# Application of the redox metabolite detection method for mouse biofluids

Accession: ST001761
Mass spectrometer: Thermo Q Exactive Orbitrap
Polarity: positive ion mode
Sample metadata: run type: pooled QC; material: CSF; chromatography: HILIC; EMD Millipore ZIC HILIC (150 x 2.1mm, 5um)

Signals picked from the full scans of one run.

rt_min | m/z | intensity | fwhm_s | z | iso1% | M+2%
19.72 | 358.917 | 4.1e4 | 32 | - | - | -
19.72 | 128.965 | 3.7e4 | 35 | - | - | -
19.72 | 128.941 | 3.6e4 | 27 | - | - | -
19.72 | 466.855 | 3.6e4 | 45 | - | - | -
19.72 | 923.682 | 2.5e4 | 15 | - | - | -
19.72 | 84.044 | 2.3e4 | 30 | - | - | -
19.72 | 730.294 | 2.1e4 | 14 | - | - | -
19.75 | 687.800 | 9.9e4 | 51 | - | - | -
19.75 | 528.855 | 2.6e4 | 35 | - | - | -
19.75 | 112.039 | 2.5e4 | 17 | - | - | -
19.75 | 426.290 | 2.3e4 | 20 | - | - | -
19.77 | 908.745 | 6.3e4 | 44 | - | - | -
19.77 | 170.950 | 4.1e4 | 33 | - | - | -
19.77 | 128.937 | 3.8e4 | 35 | - | - | -
19.77 | 572.820 | 3.5e4 | 12 | - | - | -
19.77 | 526.830 | 3.3e4 | 42 | - | - | -
19.77 | 261.130 | 2.6e4 | 50 | - | - | -
19.77 | 500.329 | 2.2e4 | 12 | - | - | -
19.80 | 870.701 | 1.0e5 | 41 | - | - | -
19.80 | 815.747 | 8.0e4 | 45 | - | - | -
19.80 | 954.683 | 6.8e4 | 50 | - | - | -
19.80 | 217.104 | 5.7e4 | 56 | - | - | -
19.80 | 685.828 | 5.4e4 | 41 | - | - | -
19.80 | 817.718 | 3.8e4 | 47 | - | - | -
19.80 | 647.780 | 3.8e4 | 44 | - | - | -
19.80 | 115.075 | 2.7e4 | 29 | - | - | -
19.80 | 203.143 | 2.0e4 | 21 | - | - | -
19.80 | 163.112 | 1.9e4 | 12 | - | - | -
19.82 | 875.774 | 8.7e4 | 41 | - | - | -
19.82 | 859.708 | 4.2e4 | 42 | - | - | -
19.82 | 731.755 | 3.9e4 | 50 | - | - | -
19.82 | 655.830 | 2.6e4 | 39 | - | - | -
19.85 | 601.846 | 5.2e4 | 47 | - | - | -
19.85 | 899.727 | 3.4e4 | 45 | - | - | -
19.85 | 856.265 | 2.7e4 | 41 | - | - | -
19.85 | 120.972 | 2.1e4 | 26 | - | - | -
19.87 | 855.765 | 8.1e4 | 48 | - | - | -
19.87 | 215.125 | 3.7e4 | 56 | - | - | -
19.87 | 679.770 | 2.9e4 | 27 | - | - | -
19.87 | 150.027 | 2.8e4 | 6 | - | - | -
19.90 | 256.058 | 3.0e4 | 42 | - | - | -
19.92 | 418.871 | 4.3e4 | 47 | - | - | -
19.92 | 139.050 | 4.3e4 | 48 | - | - | -
19.95 | 625.800 | 5.2e4 | 12 | - | - | -
19.95 | 550.814 | 2.0e4 | 14 | - | - | -
19.97 | 590.806 | 3.0e4 | 20 | - | - | -
19.97 | 129.091 | 1.9e4 | 15 | - | - | -
20.00 | 524.835 | 3.6e4 | 38 | - | - | -
20.00 | 690.761 | 3.0e4 | 18 | - | - | -
20.00 | 838.715 | 2.9e4 | 11 | - | - | -
20.00 | 137.096 | 2.1e4 | 20 | - | - | -
20.02 | 312.907 | 3.2e4 | 71 | - | - | -
20.02 | 143.118 | 2.0e4 | 26 | - | - | -
20.02 | 239.128 | 1.9e4 | 36 | - | - | -
20.05 | 637.778 | 2.9e4 | 18 | - | - | -
20.05 | 496.819 | 2.7e4 | 9 | - | - | -
20.05 | 664.786 | 2.4e4 | 9 | - | - | -
20.05 | 228.006 | 2.2e4 | 24 | - | - | -
20.05 | 602.784 | 2.2e4 | 11 | - | - | -
20.05 | 117.102 | 1.8e4 | 20 | - | - | -
20.07 | 549.803 | 3.4e4 | 12 | - | - | -
20.07 | 626.788 | 2.9e4 | 21 | - | - | -
20.07 | 444.851 | 2.7e4 | 41 | - | - | -
20.07 | 633.783 | 2.3e4 | 8 | - | - | -
20.07 | 478.837 | 2.1e4 | 12 | - | - | -
20.07 | 126.091 | 1.8e4 | 11 | - | - | -
20.10 | 378.878 | 4.4e4 | 68 | - | - | -
20.10 | 608.775 | 4.1e4 | 18 | - | - | -
20.10 | 586.784 | 3.2e4 | 18 | - | - | -
20.10 | 630.782 | 3.1e4 | 14 | - | - | -
20.10 | 611.803 | 2.1e4 | 11 | - | - | -
20.10 | 173.165 | 2.0e4 | 9 | - | - | -
20.10 | 151.075 | 1.8e4 | 11 | - | - | -
20.10 | 164.136 | 1.7e4 | 38 | - | - | -
20.12 | 652.759 | 3.9e4 | 26 | - | - | -
20.12 | 608.801 | 2.4e4 | 12 | - | - | -
20.15 | 502.812 | 7.4e4 | 17 | - | - | -
20.15 | 139.050 | 3.6e4 | 29 | - | - | -
20.15 | 454.842 | 3.4e4 | 15 | - | - | -
20.15 | 436.840 | 3.1e4 | 17 | - | - | -
20.15 | 736.743 | 2.8e4 | 9 | - | - | -
20.15 | 284.920 | 2.8e4 | 21 | - | - | -
20.15 | 165.087 | 2.5e4 | 27 | - | - | -
20.15 | 780.710 | 2.3e4 | 11 | - | - | -
20.15 | 692.747 | 2.3e4 | 14 | - | - | -
20.15 | 189.148 | 2.2e4 | 32 | - | - | -
20.15 | 480.820 | 2.1e4 | 20 | - | - | -
20.15 | 272.914 | 1.8e4 | 23 | - | - | -
20.17 | 462.819 | 1.1e5 | 15 | - | - | -
20.17 | 568.783 | 8.5e4 | 15 | - | - | -
20.17 | 334.873 | 5.9e4 | 21 | - | - | -
20.17 | 674.747 | 4.5e4 | 12 | - | - | -
20.17 | 330.876 | 3.5e4 | 11 | - | - | -
20.17 | 112.039 | 2.4e4 | 21 | - | - | -
20.17 | 394.852 | 2.4e4 | 9 | - | - | -
20.17 | 668.732 | 2.3e4 | 12 | - | - | -
20.17 | 358.879 | 2.1e4 | 15 | - | - | -
20.17 | 346.894 | 2.0e4 | 9 | - | - | -
20.17 | 124.076 | 1.9e4 | 8 | - | - | -
20.17 | 213.185 | 1.7e4 | 9 | - | - | -
20.20 | 440.837 | 3.9e4 | 15 | - | - | -
20.20 | 418.855 | 3.5e4 | 18 | - | - | -
20.20 | 524.819 | 2.9e4 | 15 | - | - | -
20.20 | 292.881 | 2.5e4 | 17 | - | - | -
20.20 | 306.902 | 2.5e4 | 15 | - | - | -
20.20 | 240.930 | 2.3e4 | 21 | - | - | -
20.20 | 500.817 | 2.1e4 | 9 | - | - | -
20.22 | 224.912 | 5.0e4 | 15 | - | - | -
20.22 | 518.786 | 3.1e4 | 14 | - | - | -
20.22 | 562.767 | 3.0e4 | 11 | - | - | -
20.22 | 584.757 | 3.0e4 | 14 | - | - | -
20.22 | 84.044 | 2.2e4 | 9 | - | - | -
20.22 | 312.891 | 1.6e4 | 33 | - | - | -
20.25 | 302.902 | 2.8e4 | 18 | - | - | -
20.25 | 550.216 | 2.1e4 | 8 | - | - | -
20.25 | 500.868 | 1.9e4 | 15 | - | - | -
20.27 | 372.829 | 9.1e4 | 24 | - | - | -
20.27 | 412.822 | 6.6e4 | 21 | - | - | -
20.27 | 268.902 | 2.6e4 | 26 | - | - | -
20.27 | 252.889 | 2.5e4 | 21 | - | - | -
20.27 | 573.219 | 2.0e4 | 39 | - | - | -
20.27 | 333.165 | 1.9e4 | 39 | - | - | -
20.27 | 210.112 | 1.8e4 | 12 | - | - | -
20.27 | 244.190 | 1.7e4 | 29 | - | - | -
20.30 | 478.793 | 4.4e4 | 23 | - | - | -
20.30 | 196.938 | 4.1e4 | 45 | - | - | -
20.30 | 434.829 | 2.0e4 | 27 | - | - | -
20.30 | 534.760 | 1.7e4 | 20 | - | - | -
20.32 | 350.847 | 4.2e4 | 33 | - | - | -
20.32 | 494.767 | 3.2e4 | 30 | - | - | -
20.32 | 362.897 | 2.6e4 | 24 | - | - | -
20.32 | 338.852 | 2.5e4 | 42 | - | - | -
20.32 | 456.811 | 2.2e4 | 33 | - | - | -
20.35 | 74.098 | 3.6e4 | 24 | - | - | -
20.35 | 311.164 | 1.7e4 | 18 | - | - | -
20.35 | 144.102 | 1.7e4 | 18 | - | - | -
20.37 | 406.804 | 3.2e4 | 38 | - | - | -
20.37 | 208.133 | 2.3e4 | 44 | - | - | -
20.37 | 164.128 | 1.9e4 | 27 | - | - | -
20.40 | 268.863 | 3.4e4 | 24 | - | - | -
20.40 | 88.112 | 2.0e4 | 20 | - | - | -
20.42 | 145.931 | 1.8e4 | 41 | - | - | -
20.45 | 388.803 | 5.8e4 | 29 | - | - | -
20.45 | 428.795 | 4.4e4 | 29 | - | - | -
20.45 | 238.891 | 2.4e4 | 26 | - | - | -
20.45 | 382.843 | 2.4e4 | 35 | - | - | -
20.45 | 576.409 | 2.4e4 | 47 | - | - | -
20.45 | 476.198 | 2.0e4 | 15 | - | - | -
20.45 | 202.892 | 1.9e4 | 32 | - | - | -
20.45 | 125.060 | 1.9e4 | 15 | - | - | -
20.45 | 512.767 | 1.8e4 | 14 | - | - | -
20.45 | 183.138 | 1.7e4 | 18 | - | - | -
20.48 | 422.778 | 2.7e4 | 29 | - | - | -
20.48 | 450.803 | 2.2e4 | 21 | - | - | -
20.48 | 316.814 | 2.1e4 | 18 | 3 | 72 | -
20.48 | 84.044 | 1.9e4 | 23 | - | - | -
20.48 | 100.024 | 1.7e4 | 23 | - | - | -
20.50 | 234.869 | 5.8e4 | 32 | - | - | -
20.53 | 340.833 | 4.4e4 | 32 | - | - | -
20.53 | 197.117 | 1.8e4 | 12 | - | - | -
20.55 | 78.956 | 6.5e4 | 47 | - | - | -
20.55 | 216.867 | 5.2e4 | 23 | - | - | -
20.55 | 298.813 | 4.8e4 | 17 | - | - | -
20.55 | 338.805 | 3.6e4 | 20 | - | - | -
20.55 | 194.877 | 3.1e4 | 29 | - | - | -
20.55 | 212.912 | 2.5e4 | 27 | - | - | -
20.55 | 510.741 | 2.1e4 | 29 | - | - | -
20.58 | 322.831 | 8.9e4 | 29 | - | - | -
20.58 | 300.841 | 4.0e4 | 33 | - | - | -
20.58 | 404.777 | 3.3e4 | 21 | - | - | -
20.58 | 414.005 | 2.9e4 | 27 | - | - | -
20.58 | 356.807 | 2.4e4 | 27 | - | - | -
20.58 | 398.817 | 1.7e4 | 24 | - | - | -
20.58 | 382.795 | 1.6e4 | 6 | - | - | -
20.60 | 178.873 | 5.8e4 | 21 | - | - | -
20.60 | 243.980 | 2.9e4 | 30 | - | - | -
20.60 | 444.769 | 2.4e4 | 24 | - | - | -
20.60 | 366.821 | 2.1e4 | 29 | - | - | -
20.60 | 354.826 | 2.0e4 | 33 | - | - | -
20.60 | 218.891 | 1.7e4 | 14 | - | - | -
20.60 | 172.919 | 1.7e4 | 20 | - | - | -
20.60 | 324.830 | 1.7e4 | 26 | - | - | -
20.63 | 94.930 | 8.1e4 | 29 | - | - | -
20.63 | 234.922 | 5.7e4 | 30 | - | - | -
20.63 | 284.837 | 3.0e4 | 27 | - | - | -
20.63 | 218.866 | 1.8e4 | 17 | - | - | -
20.63 | 278.268 | 1.7e4 | 23 | - | - | -
20.75 | 328.873 | 2.6e4 | 30 | - | - | -
20.78 | 139.018 | 5.2e4 | 35 | - | - | -
20.78 | 406.851 | 1.9e4 | 8 | - | - | -
20.80 | 242.910 | 2.5e4 | 38 | - | - | -
20.80 | 314.896 | 1.6e4 | 14 | - | - | -
20.85 | 230.175 | 1.7e4 | 15 | - | - | -
20.90 | 146.081 | 1.7e4 | 11 | - | - | -
